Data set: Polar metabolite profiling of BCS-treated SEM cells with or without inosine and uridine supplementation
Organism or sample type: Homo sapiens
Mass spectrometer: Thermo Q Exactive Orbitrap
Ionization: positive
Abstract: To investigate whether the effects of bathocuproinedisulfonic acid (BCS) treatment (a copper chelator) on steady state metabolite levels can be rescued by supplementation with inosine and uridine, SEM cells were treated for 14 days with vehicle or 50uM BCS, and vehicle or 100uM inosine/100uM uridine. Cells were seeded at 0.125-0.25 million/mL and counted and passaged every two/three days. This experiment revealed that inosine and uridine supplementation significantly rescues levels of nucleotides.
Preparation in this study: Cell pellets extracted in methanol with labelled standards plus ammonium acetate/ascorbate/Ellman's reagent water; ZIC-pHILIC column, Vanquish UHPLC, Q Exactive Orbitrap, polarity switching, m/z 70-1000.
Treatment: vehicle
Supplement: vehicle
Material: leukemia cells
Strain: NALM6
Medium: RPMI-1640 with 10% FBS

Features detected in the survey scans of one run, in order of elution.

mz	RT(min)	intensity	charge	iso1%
489.114	8.93	2.6e5	-	-
382.042	8.93	2.3e5	-	-
494.095	8.93	1.9e5	-	-
436.108	8.93	1.5e5	-	-
309.129	8.93	1.5e5	-	-
167.082	8.93	1.4e5	-	-
478.084	8.93	1.4e5	-	-
271.103	8.93	1.1e5	-	-
475.048	8.95	3.8e5	-	-
329.047	8.95	2.4e5	-	-
380.167	8.95	2.2e5	-	-
758.567	8.95	2.0e5	-	-
164.143	8.95	2.0e5	-	-
198.149	8.95	1.7e5	-	-
251.095	8.95	1.3e5	-	-
345.042	8.95	1.1e5	-	-
445.383	8.95	1.1e5	-	-
150.112	8.95	1.0e5	-	-
239.149	8.96	4.9e5	-	-
339.070	8.96	2.9e5	-	-
229.199	8.96	2.8e5	-	-
442.118	8.96	2.4e5	-	-
128.071	8.96	1.6e5	-	-
462.092	8.96	1.5e5	-	-
509.114	8.96	1.4e5	-	-
784.583	8.96	1.3e5	-	-
297.042	8.96	1.2e5	-	-
285.119	8.96	1.1e5	-	-
463.088	8.98	6.7e5	-	-
279.071	8.98	4.8e5	-	-
263.049	8.98	2.0e5	-	-
91.054	8.98	1.5e5	-	-
353.047	8.98	1.1e5	-	-
407.081	8.98	1.0e5	-	-
810.599	8.98	1.0e5	-	-
774.633	8.98	8.5e4	-	-
184.009	9.00	6.7e5	-	-
313.143	9.00	4.7e5	-	-
264.047	9.00	1.9e5	-	-
148.109	9.00	1.9e5	-	-
350.088	9.00	1.6e5	-	-
205.082	9.02	8.9e5	-	-
302.086	9.02	6.7e5	-	-
337.040	9.02	3.1e5	-	-
331.065	9.02	2.5e5	-	-
450.018	9.02	2.5e5	-	-
238.092	9.02	2.3e5	-	-
251.185	9.02	2.2e5	-	-
163.075	9.02	2.0e5	-	-
325.043	9.02	1.8e5	-	-
142.050	9.02	1.6e5	-	-
202.071	9.02	1.4e5	-	-
514.122	9.02	1.0e5	-	-
486.126	9.02	9.4e4	-	-
203.062	9.02	8.5e4	-	-
195.123	9.04	5.6e5	-	-
170.096	9.04	1.5e5	-	-
369.038	9.04	1.3e5	-	-
371.315	9.04	1.1e5	-	-
212.043	9.06	9.1e5	-	-
335.058	9.06	6.9e5	-	-
462.361	9.06	2.4e5	-	-
312.114	9.06	1.7e5	-	-
412.389	9.06	1.7e5	-	-
394.352	9.06	1.4e5	-	-
160.097	9.06	1.1e5	-	-
193.159	9.08	1.5e5	-	-
152.034	9.08	1.1e5	-	-
625.114	9.10	6.4e5	1	21
405.009	9.10	5.4e5	-	-
444.331	9.10	1.7e5	-	-
200.164	9.10	1.3e5	-	-
320.108	9.10	1.3e5	-	-
420.319	9.10	1.2e5	-	-
772.618	9.10	9.5e4	-	-
429.040	9.12	3.1e5	-	-
428.139	9.12	2.4e5	-	-
652.052	9.12	2.2e5	-	-
340.027	9.12	1.8e5	-	-
267.083	9.12	1.6e5	-	-
270.148	9.12	1.6e5	-	-
211.169	9.12	1.5e5	-	-
314.146	9.12	1.2e5	-	-
422.035	9.14	4.3e5	-	-
90.091	9.14	3.0e5	-	-
352.320	9.14	2.9e5	-	-
323.060	9.14	2.0e5	-	-
965.098	9.14	1.6e5	-	-
72.044	9.14	1.5e5	-	-
184.092	9.14	1.5e5	-	-
207.061	9.14	1.3e5	-	-
813.683	9.14	1.3e5	-	-
172.141	9.14	1.1e5	-	-
256.094	9.14	1.0e5	-	-
615.153	9.16	6.1e5	1	25
131.162	9.16	3.0e5	-	-
187.080	9.16	2.9e5	-	-
445.383	9.16	1.6e5	-	-
127.050	9.16	1.4e5	-	-
413.021	9.16	1.3e5	-	-
